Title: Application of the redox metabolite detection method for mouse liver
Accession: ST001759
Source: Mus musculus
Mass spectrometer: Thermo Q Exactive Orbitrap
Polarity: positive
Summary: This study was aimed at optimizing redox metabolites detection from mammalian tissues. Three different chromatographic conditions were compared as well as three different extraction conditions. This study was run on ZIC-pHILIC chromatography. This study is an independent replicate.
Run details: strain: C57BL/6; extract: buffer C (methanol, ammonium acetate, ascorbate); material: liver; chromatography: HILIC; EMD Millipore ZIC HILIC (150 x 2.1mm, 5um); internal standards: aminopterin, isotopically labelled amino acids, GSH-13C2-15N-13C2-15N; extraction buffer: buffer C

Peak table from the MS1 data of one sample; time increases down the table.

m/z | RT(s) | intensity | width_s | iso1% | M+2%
471.105 | 447 | 3.2e4 | 50 | - | -
138.091 | 447 | 3.0e4 | 32 | - | -
323.038 | 449 | 2.3e5 | 18 | - | -
400.146 | 449 | 1.7e5 | 14 | - | -
145.100 | 449 | 8.7e4 | 18 | - | -
116.037 | 449 | 5.3e4 | 18 | - | -
182.073 | 449 | 4.9e4 | 20 | - | -
203.139 | 449 | 4.3e4 | 12 | - | -
348.091 | 449 | 3.7e4 | 12 | - | -
326.378 | 449 | 3.1e4 | 20 | - | -
188.176 | 449 | 3.1e4 | 17 | - | -
535.265 | 449 | 2.4e4 | 17 | - | -
211.105 | 450 | 1.3e5 | 15 | - | -
174.085 | 450 | 1.0e5 | 18 | - | -
329.046 | 450 | 1.0e5 | 18 | - | -
159.065 | 450 | 8.8e4 | 20 | - | -
293.135 | 450 | 7.1e4 | 17 | - | -
466.156 | 450 | 6.4e4 | 11 | - | -
118.065 | 450 | 5.8e4 | 30 | - | -
261.144 | 450 | 4.3e4 | 20 | - | -
107.070 | 450 | 4.2e4 | 123 | - | -
279.031 | 450 | 3.9e4 | 11 | - | -
169.122 | 450 | 3.5e4 | 74 | - | -
173.119 | 450 | 2.9e4 | 36 | - | -
115.075 | 450 | 2.7e4 | 14 | - | -
119.085 | 452 | 1.3e5 | 75 | - | -
182.090 | 452 | 4.6e4 | 15 | - | -
439.069 | 452 | 3.6e4 | 12 | - | -
204.063 | 452 | 3.2e4 | 8 | - | -
210.089 | 453 | 2.8e5 | 17 | - | -
183.078 | 453 | 1.0e5 | 356 | - | -
152.071 | 453 | 1.0e5 | 18 | - | -
227.079 | 453 | 4.1e4 | 8 | - | -
577.413 | 453 | 3.4e4 | 20 | - | -
126.091 | 453 | 3.2e4 | 15 | - | -
198.112 | 453 | 3.0e4 | 20 | - | -
233.174 | 453 | 2.8e4 | 26 | - | -
213.098 | 455 | 2.7e5 | 29 | - | -
440.138 | 455 | 1.3e5 | 20 | - | -
115.123 | 455 | 1.3e5 | 69 | - | -
449.039 | 455 | 1.1e5 | 18 | - | -
241.154 | 455 | 1.0e5 | 24 | - | -
175.058 | 455 | 9.9e4 | 18 | - | -
456.112 | 455 | 8.9e4 | 18 | - | -
251.988 | 455 | 8.0e4 | 26 | - | -
201.087 | 455 | 6.7e4 | 27 | - | -
269.149 | 455 | 5.8e4 | 17 | - | -
256.069 | 455 | 5.5e4 | 17 | - | -
168.138 | 455 | 2.8e4 | 29 | - | -
278.269 | 455 | 2.8e4 | 18 | - | -
457.158 | 455 | 2.5e4 | 17 | - | -
197.975 | 456 | 9.0e4 | 26 | - | -
162.998 | 456 | 3.9e4 | 23 | - | -
174.033 | 456 | 3.8e4 | 11 | - | -
267.137 | 456 | 3.5e4 | 14 | - | -
556.441 | 456 | 2.8e4 | 15 | - | -
139.018 | 458 | 1.0e5 | 90 | - | -
277.040 | 458 | 4.5e4 | 23 | - | -
234.149 | 458 | 2.4e4 | 18 | - | -
493.408 | 458 | 2.4e4 | 20 | - | -
218.987 | 459 | 6.6e4 | 17 | - | -
435.300 | 459 | 6.6e4 | 39 | - | -
204.134 | 459 | 3.2e4 | 14 | - | -
238.180 | 459 | 2.7e4 | 12 | - | -
220.133 | 459 | 2.6e4 | 11 | - | -
141.051 | 461 | 4.1e4 | 95 | - | -
258.108 | 461 | 3.6e4 | 12 | - | -
117.139 | 461 | 3.6e4 | 86 | - | -
155.118 | 461 | 3.5e4 | 21 | - | -
191.066 | 461 | 3.0e4 | 29 | - | -
255.009 | 461 | 2.8e4 | 20 | - | -
308.091 | 461 | 2.5e4 | 14 | - | -
160.108 | 461 | 2.5e4 | 8 | - | -
221.110 | 462 | 2.2e5 | 6 | 20 | -
122.081 | 462 | 1.6e5 | 18 | - | -
189.087 | 462 | 1.3e5 | 17 | - | -
118.123 | 462 | 8.4e4 | 24 | - | -
171.076 | 462 | 7.2e4 | 14 | - | -
170.964 | 462 | 3.7e4 | 9 | - | -
408.368 | 462 | 3.6e4 | 8 | - | -
354.285 | 462 | 3.5e4 | 14 | - | -
180.159 | 462 | 2.6e4 | 15 | - | -
132.102 | 464 | 2.3e5 | 21 | - | -
422.028 | 464 | 8.4e4 | 17 | - | -
600.519 | 464 | 5.7e4 | 131 | - | -
234.982 | 464 | 5.4e4 | 15 | - | -
231.170 | 464 | 5.1e4 | 17 | - | -
212.999 | 464 | 4.6e4 | 14 | - | -
580.321 | 464 | 3.4e4 | 12 | - | -
275.258 | 464 | 3.2e4 | 9 | - | -
252.123 | 464 | 2.9e4 | 23 | - | -
210.196 | 464 | 2.9e4 | 27 | - | -
332.005 | 464 | 2.4e4 | 14 | - | -
306.300 | 464 | 2.4e4 | 14 | - | -
144.066 | 465 | 2.2e5 | 21 | - | -
404.042 | 465 | 6.0e4 | 9 | - | -
224.977 | 465 | 5.4e4 | 12 | - | -
357.283 | 465 | 3.8e4 | 102 | - | -
426.024 | 465 | 3.6e4 | 12 | - | -
135.081 | 465 | 2.5e4 | 14 | - | -
